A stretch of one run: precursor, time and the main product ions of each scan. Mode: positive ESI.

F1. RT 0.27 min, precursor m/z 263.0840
Intense, >50%:
203.0535
Moderate, 15-50%:
80.9471 / 82.9440
Faint, <15%:
96.9230 / 142.9000 / 169.0930 / 169.9940 / 191.0410 / 191.0802 / 204.0636 / 206.8949 / 221.0488 / 235.1184 / 261.1319

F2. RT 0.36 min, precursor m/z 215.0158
Intense, >50%:
215.0192
Moderate, 15-50%:
192.9988 / 211.0151
Faint, <15%:
84.9595 / 107.0166 / 119.0022 / 131.9735 / 143.0251 / 146.9953 / 149.9372 / 180.9024 / 194.0234 / 197.0194 / 210.0305

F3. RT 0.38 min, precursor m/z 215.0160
Intense, >50%:
215.0158
Moderate, 15-50%:
101.0249 / 132.9272 / 165.0116 / 193.0012
Faint, <15%:
114.0545 / 120.9795 / 131.9301 / 137.0805 / 149.9384 / 174.9911 / 177.9449 / 178.1321 / 178.1714 / 211.0199

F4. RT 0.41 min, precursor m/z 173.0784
Intense, >50%:
173.0780
Faint, <15%:
102.9689 / 109.1019 / 116.0675 / 125.9859 / 132.9561 / 137.0543 / 143.9956 / 145.0000 / 154.9211 / 155.1098 / 162.0023 / 163.9908 / 165.0046

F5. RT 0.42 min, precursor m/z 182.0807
Intense, >50%:
123.0453 / 136.0721 / 141.9584 / 159.9678 / 165.0533 / 182.0839
Moderate, 15-50%:
113.9622
Faint, <15%:
95.9716 / 96.9721 / 97.9588 / 111.0102 / 113.9456 / 114.9471 / 115.9795 / 121.0595 / 124.0496 / 131.9730 / 137.0731 / 139.9622 / 148.9750 / 154.9673 / 157.9726 / 158.9740 / 163.0144 / 165.0082 / 167.9930 / 175.9829 / 177.9877

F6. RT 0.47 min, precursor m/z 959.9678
Intense, >50%:
959.9738
Moderate, 15-50%:
957.9935
Faint, <15%:
221.9488 / 250.9144 / 423.8658 / 450.8625 / 489.9333 / 496.7794 / 528.7700 / 534.7886 / 552.9376 / 581.9330 / 582.8405 / 601.9673 / 604.8572 / 609.2509 / 622.8297 / 639.9449 / 661.6202 / 675.9749 / 713.9844 / 727.3056 / 753.6083 / 759.7907 / 789.4187 / 825.9753 / 861.7348 / 892.4738 / 892.7935 / 922.0422

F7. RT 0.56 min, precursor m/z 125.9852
Intense, >50%:
84.9589
Faint, <15%:
102.9654 / 119.9485 / 125.9860

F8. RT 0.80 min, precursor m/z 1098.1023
Intense, >50%:
160.0756 / 177.1018
Faint, <15%:
161.0781 / 177.1411 / 178.0995 / 182.0827 / 205.0072 / 785.2399 / 789.9868 / 792.6295 / 797.7811 / 825.1732 / 890.0717 / 923.0074 / 935.9020 / 939.7807

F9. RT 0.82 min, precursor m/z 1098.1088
Intense, >50%:
160.0745 / 177.1020
Moderate, 15-50%:
178.1047
Faint, <15%:
80.9452 / 115.0544 / 159.0701 / 161.0688 / 161.0859 / 177.0220 / 177.0545 / 178.0787 / 291.0683 / 299.0033 / 359.3408 / 618.2238 / 638.3959 / 721.8842 / 742.7588 / 774.8285 / 819.7347 / 918.3669 / 921.8943 / 922.0078 / 946.0295 / 1024.9585 / 1046.4403

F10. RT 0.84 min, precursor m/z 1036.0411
Intense, >50%:
115.0352 / 943.9925
Moderate, 15-50%:
526.5005 / 572.5207 / 922.0179 / 944.9784
Faint, <15%:
149.0090 / 224.0517 / 259.9320 / 402.9075 / 477.7736 / 527.8987 / 531.4977 / 531.9774 / 539.9265 / 547.5165 / 626.6666 / 671.7017 / 693.8028 / 740.8398 / 767.6400 / 769.9490 / 789.9506 / 790.9174 / 790.9576 / 801.2193 / 807.7198 / 884.0005 / 940.6977 / 943.9031 / 955.2704 / 995.9568

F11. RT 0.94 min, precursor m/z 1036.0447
Intense, >50%:
943.9856
Moderate, 15-50%:
131.0037 / 526.4964 / 641.2851
Faint, <15%:
80.9460 / 115.0344 / 116.0378 / 293.0768 / 295.8647 / 355.8946 / 403.0778 / 527.0190 / 528.4084 / 551.4509 / 631.4062 / 653.2633 / 691.8494 / 701.7794 / 756.2117 / 759.0406 / 769.9209 / 790.0192 / 821.3756 / 834.2070 / 846.7094 / 854.0721 / 860.7381 / 897.0826 / 898.5511 / 921.9193 / 922.0059 / 942.7083 / 943.7740 / 943.9197 / 945.0027 / 946.0102

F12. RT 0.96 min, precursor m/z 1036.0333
Intense, >50%:
944.0002
Moderate, 15-50%:
115.0370 / 526.5049 / 944.9621
Faint, <15%:
80.9471 / 244.0829 / 452.9509 / 519.4612 / 526.7107 / 526.9925 / 527.0153 / 528.4946 / 572.5394 / 635.6620 / 673.8563 / 677.9728 / 691.9545 / 752.7968 / 771.9482 / 789.9774 / 791.0049 / 797.1046 / 810.4826 / 893.5508 / 921.9963 / 924.0214 / 944.2295 / 945.0195 / 945.9960 / 977.5573 / 995.9539 / 1021.9365

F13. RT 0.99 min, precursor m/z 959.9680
Intense, >50%:
959.9667
Moderate, 15-50%:
957.9785 / 958.0257
Faint, <15%:
137.0490 / 316.1657 / 395.9550 / 411.8730 / 512.9537 / 573.7698 / 641.7658 / 680.2552 / 692.6633 / 696.2947 / 735.8990 / 752.7206 / 762.8343 / 799.6776 / 800.2972 / 827.8840 / 858.0147 / 922.0282 / 923.0534 / 957.8559 / 958.2902

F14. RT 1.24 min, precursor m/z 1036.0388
Intense, >50%:
115.0356 / 943.9961
Moderate, 15-50%:
526.4857 / 526.5120 / 573.0186 / 944.9831
Faint, <15%:
149.0099 / 283.9273 / 402.8419 / 527.0060 / 529.0059 / 542.5406 / 572.5335 / 573.5272 / 575.1426 / 577.5391 / 664.9161 / 677.9760 / 688.6501 / 769.9786 / 770.8023 / 823.3239 / 827.7258 / 905.6878 / 922.0335 / 934.0147 / 943.8745 / 945.9854 / 946.2774

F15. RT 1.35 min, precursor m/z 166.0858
Intense, >50%:
120.0789 / 166.0837
Moderate, 15-50%:
84.9601 / 125.9860 / 143.9988 / 148.9719 / 162.0135
Faint, <15%:
102.9729 / 110.9580 / 118.0640 / 120.0255 / 121.0795 / 131.0687 / 136.9563 / 137.9446 / 147.1246 / 149.0773 / 154.9639

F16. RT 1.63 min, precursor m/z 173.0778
Intense, >50%:
173.0797
Faint, <15%:
126.0012 / 138.9849 / 139.0157 / 149.9399 / 150.9781 / 156.9706 / 164.9865 / 167.9498 / 167.9668

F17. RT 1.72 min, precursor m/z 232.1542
Intense, >50%:
232.1562
Faint, <15%:
79.0217 / 84.9579 / 85.0255 / 115.9568 / 132.9615 / 137.0616 / 144.0907 / 159.0063 / 163.0258 / 164.9866 / 167.0194 / 168.9801 / 169.9977 / 173.0818 / 174.0860 / 174.9817 / 186.8964 / 189.0797 / 191.0324 / 191.9719 / 206.9823 / 210.9642 / 212.9920 / 214.9914 / 227.9588

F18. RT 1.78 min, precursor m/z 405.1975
Intense, >50%:
173.1287 / 205.0831 / 405.2015
Moderate, 15-50%:
86.0964 / 174.1321 / 188.0697 / 201.1226 / 316.1455
Faint, <15%:
130.0616 / 131.0836 / 141.0613 / 142.1717 / 170.0423 / 171.1095 / 172.9752 / 213.7630 / 229.1115 / 234.0521 / 248.9749 / 256.0204 / 263.9821 / 288.1430 / 302.8255 / 313.8078 / 314.8700 / 317.1482 / 317.1719 / 329.0435 / 342.7052 / 349.0419 / 358.2211 / 360.2216 / 364.8848 / 384.2137 / 387.1793 / 403.2196

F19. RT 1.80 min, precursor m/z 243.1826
Intense, >50%:
243.1822
Moderate, 15-50%:
193.1061 / 193.1350
Faint, <15%:
82.9442 / 83.0221 / 102.0899 / 123.1192 / 131.0016 / 143.1268 / 151.0355 / 155.0819 / 181.0172 / 182.1791 / 185.9888 / 202.1076 / 207.0551 / 224.9953 / 225.0232

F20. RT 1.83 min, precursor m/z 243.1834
Intense, >50%:
243.1830
Moderate, 15-50%:
102.0907
Faint, <15%:
103.0949 / 123.1156 / 162.0764 / 167.0231 / 202.1014 / 228.0523 / 237.9762 / 239.0428

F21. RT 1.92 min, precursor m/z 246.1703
Intense, >50%:
246.1722
Faint, <15%:
85.0252 / 102.0487 / 102.9500 / 163.0347 / 175.1036 / 177.1031 / 178.9727 / 185.1077 / 187.0913 / 188.1028 / 198.9959 / 212.9352 / 217.1644

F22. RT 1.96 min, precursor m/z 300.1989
Intense, >50%:
300.1994
Moderate, 15-50%:
143.0955 / 159.0673 / 193.1397 / 202.1075 / 250.1545
Faint, <15%:
84.0817 / 102.0814 / 111.1157 / 115.9616 / 162.0773 / 181.1223 / 184.1272 / 202.0703 / 209.9847 / 216.1216 / 220.0679 / 227.1395 / 239.0451 / 244.9164 / 245.1447 / 246.1445 / 247.0765 / 268.0833 / 272.1707 / 275.2660 / 286.9930 / 298.2556

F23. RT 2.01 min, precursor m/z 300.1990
Intense, >50%:
300.1986
Moderate, 15-50%:
102.0913 / 123.1156 / 193.1387
Faint, <15%:
100.0450 / 121.9129 / 128.1060 / 146.0522 / 149.0090 / 159.0637 / 178.9625 / 196.1086 / 196.9845 / 202.1056 / 203.0602 / 204.1055 / 206.1402 / 209.0498 / 211.0764 / 216.1218 / 228.1231 / 231.0021 / 233.9683 / 239.2370 / 245.1260 / 257.2465 / 258.9333 / 261.0970 / 268.2670 / 269.0185 / 271.9482 / 281.0615 / 283.2632 / 284.2707

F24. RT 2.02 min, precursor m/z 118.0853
Intense, >50%:
118.0847
Moderate, 15-50%:
93.0229

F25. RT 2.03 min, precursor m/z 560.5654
Intense, >50%:
560.5701
Moderate, 15-50%:
217.0786 / 226.1189 / 401.1129 / 528.4996 / 528.5532
Faint, <15%:
95.0091 / 129.0638 / 129.1035 / 132.9651 / 171.0731 / 176.9174 / 229.1493 / 255.0081 / 255.1795 / 256.0567 / 281.0486 / 297.0553 / 318.1186 / 332.0925 / 340.8995 / 373.1440 / 374.1477 / 390.0978 / 393.1124 / 443.1889 / 445.6628 / 448.0158 / 465.1347 / 468.1851 / 489.1440 / 521.3414 / 552.2307 / 555.9066 / 556.5760 / 557.3792

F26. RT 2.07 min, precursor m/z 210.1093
Intense, >50%:
210.1087
Faint, <15%:
94.0666 / 105.0323 / 117.0242 / 151.0751 / 159.0004 / 163.0753 / 168.9849 / 172.9824 / 181.0420 / 186.9262 / 186.9762 / 193.0111

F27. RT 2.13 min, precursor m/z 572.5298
Intense, >50%:
526.5078 / 569.3195
Moderate, 15-50%:
527.0096
Faint, <15%:
98.9757 / 150.0158 / 167.0282 / 176.0210 / 185.0331 / 229.9224 / 231.0224 / 259.0974 / 269.0143 / 284.8305 / 316.1190 / 320.9231 / 343.3924 / 372.7523 / 393.6648 / 413.0182 / 417.2334 / 427.4724 / 450.9638 / 457.0159 / 463.5492 / 468.9989 / 473.5608 / 526.4321 / 527.6726 / 535.5184 / 535.8203 / 537.0035 / 539.5033 / 539.5554 / 555.5550 / 565.9547 / 570.3254

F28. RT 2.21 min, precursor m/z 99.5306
Intense, >50%:
87.0037
Moderate, 15-50%:
79.9897 / 94.0109 / 96.0074 / 97.0071
Faint, <15%:
97.0268

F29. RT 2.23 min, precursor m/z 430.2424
Intense, >50%:
216.1223 / 430.2454
Moderate, 15-50%:
159.0654
Faint, <15%:
81.0711 / 115.0397 / 123.1153 / 133.0471 / 133.0849 / 164.8758 / 172.9501 / 176.0898 / 177.0160 / 206.8862 / 210.9376 / 217.1257 / 243.0443 / 256.0305 / 260.9204 / 277.1352 / 293.9827 / 299.2011 / 313.1409 / 327.9634 / 343.1946 / 343.9876 / 352.0994 / 355.9657 / 377.0777 / 390.9919 / 395.8846 / 423.2038 / 427.1457 / 428.2100

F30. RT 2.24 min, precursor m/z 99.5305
Intense, >50%:
87.0028 / 96.0078
Moderate, 15-50%:
77.9712 / 97.0252

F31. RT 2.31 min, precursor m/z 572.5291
Intense, >50%:
526.5067
Faint, <15%:
115.9583 / 130.9978 / 134.9531 / 160.9939 / 166.0286 / 167.0245 / 187.9978 / 212.9823 / 226.9894 / 233.0483 / 242.9879 / 247.9322 / 252.8751 / 301.1304 / 336.1185 / 380.9252 / 395.4859 / 399.9742 / 411.9400 / 415.2343 / 426.1792 / 449.2239 / 451.4916 / 451.9331 / 451.9603 / 488.7291 / 493.9419 / 495.3281 / 500.8223 / 503.1645 / 519.9810 / 527.0142 / 540.5154 / 553.1982 / 570.3236

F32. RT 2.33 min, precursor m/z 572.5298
Intense, >50%:
526.5062
Moderate, 15-50%:
226.9907 / 416.8301 / 533.9017
Faint, <15%:
91.0491 / 112.0708 / 116.9607 / 129.1011 / 131.0035 / 133.0721 / 150.9497 / 167.0221 / 170.9761 / 175.9888 / 181.0365 / 233.9402 / 249.0457 / 302.7926 / 309.1004 / 321.9973 / 324.8327 / 327.0528 / 400.7974 / 408.9281 / 411.9418 / 432.0377 / 455.5212 / 457.9920 / 469.2300 / 527.0095 / 535.5024 / 537.8109 / 540.4822 / 547.5186 / 557.7372 / 563.3136

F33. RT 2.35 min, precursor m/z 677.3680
Intense, >50%:
677.3666
Moderate, 15-50%:
674.3529 / 674.8679
Faint, <15%:
89.0602 / 90.0639 / 133.0843 / 140.0102 / 153.1018 / 173.0867 / 177.1106 / 189.0475 / 212.1104 / 233.0661 / 239.1431 / 251.0839 / 305.1591 / 333.1553 / 349.1903 / 372.9776 / 415.2520 / 418.2568 / 488.2816 / 490.8364 / 550.5760 / 578.4161 / 602.4982 / 635.9733 / 655.3826 / 660.5693 / 664.8889 / 666.3711 / 666.8824 / 667.3833 / 674.2745 / 675.3791 / 675.8622

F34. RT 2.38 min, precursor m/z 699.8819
Intense, >50%:
699.8797
Moderate, 15-50%:
89.0587 / 696.3682 / 696.8738
Faint, <15%:
133.0836 / 139.0723 / 145.0178 / 166.0576 / 177.1099 / 239.1488 / 299.1493 / 327.0244 / 399.0097 / 402.2178 / 437.2293 / 484.9514 / 525.2935 / 531.8674 / 556.2872 / 563.9193 / 569.3261 / 606.8801 / 610.0718 / 613.3417 / 633.6582 / 639.6733 / 651.2739 / 652.7293 / 653.3307 / 681.3825 / 688.3889 / 688.8864 / 688.9288 / 697.3804 / 697.4531 / 697.9178

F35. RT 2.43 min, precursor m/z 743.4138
Intense, >50%:
743.4050
Moderate, 15-50%:
177.1116 / 525.2878 / 732.4216 / 740.3931 / 740.9155 / 741.3850 / 741.4293
Faint, <15%:
89.0584 / 105.8577 / 127.0787 / 129.1035 / 131.0726 / 175.1006 / 207.0517 / 251.0779 / 294.1573 / 302.8271 / 319.7092 / 327.1971 / 347.6968 / 349.1898 / 437.2416 / 459.2836 / 481.2577 / 536.7667 / 561.9422 / 569.3139 / 575.3082 / 623.3440 / 624.3544 / 687.3668 / 721.4282 / 732.9172 / 740.5229 / 741.8947

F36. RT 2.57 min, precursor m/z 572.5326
Intense, >50%:
526.5041
Moderate, 15-50%:
175.9905 / 215.1002 / 237.1400 / 348.1209 / 374.4339 / 399.4761 / 430.9521 / 439.1014 / 442.9007 / 449.8968 / 453.9528 / 527.0092 / 528.4982 / 540.5016
Faint, <15%:
115.0404 / 149.9372 / 187.9401 / 193.0640 / 213.0685 / 247.9251 / 293.0964 / 349.8785 / 396.4717 / 405.9595 / 431.9511 / 451.9936 / 454.8849 / 474.0679 / 497.2288 / 522.8243 / 526.4366 / 531.0563 / 537.0410 / 565.9786 / 570.1512

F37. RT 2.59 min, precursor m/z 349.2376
Intense, >50%:
349.2388
Faint, <15%:
109.0651 / 121.0641 / 128.0326 / 133.1077 / 147.1052 / 149.1296 / 155.0064 / 155.0867 / 159.0698 / 164.1160 / 170.1039 / 171.1169 / 189.0417 / 200.1597 / 201.0532 / 201.1178 / 202.1079 / 211.1119 / 212.1185 / 213.1042 / 214.9112 / 217.1600 / 223.1513 / 241.0116 / 253.1597 / 253.1902 / 254.2127 / 265.0710 / 307.2223 / 313.2166 / 331.2221 / 342.9848 / 345.0581 / 347.1779 / 347.2171

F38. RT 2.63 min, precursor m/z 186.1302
Intense, >50%:
163.1136 / 186.1327
Moderate, 15-50%:
127.0903 / 145.1047 / 167.0235 / 181.1245
Faint, <15%:
75.0251 / 77.0021 / 84.9562 / 125.0210 / 133.0669 / 144.9563 / 145.0676 / 159.0077 / 164.1173 / 182.1285

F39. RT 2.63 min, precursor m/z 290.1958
Intense, >50%:
132.0685 / 290.1986
Moderate, 15-50%:
118.0513 / 160.9837 / 221.0070 / 244.1824 / 270.2438 / 288.2564
Faint, <15%:
118.0867 / 121.0100 / 130.9809 / 152.9290 / 152.9625 / 153.0029 / 153.1064 / 158.9976 / 171.0141 / 178.0653 / 189.0736 / 195.1221 / 227.2020 / 251.2634 / 257.1235 / 259.1208 / 273.0043 / 283.0904

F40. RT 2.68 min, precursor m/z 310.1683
Intense, >50%:
138.0213 / 198.0430 / 310.1667
Faint, <15%:
79.0210 / 80.0217 / 95.0826 / 120.0123 / 123.0112 / 125.0671 / 135.0785 / 139.0236 / 140.0153 / 152.0460 / 156.0157 / 163.0324 / 180.0293 / 197.7859 / 198.0843 / 199.0404 / 199.9478 / 200.0381 / 223.1125 / 232.9678 / 237.1814 / 263.1428 / 269.2791 / 271.2040 / 273.1909 / 274.0875 / 285.0742 / 292.1132 / 293.2190 / 306.0515 / 307.0809 / 308.0377 / 308.1880

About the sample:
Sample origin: Mus musculus
Mass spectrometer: maXis
This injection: health: autism spectrum disorder model
Study: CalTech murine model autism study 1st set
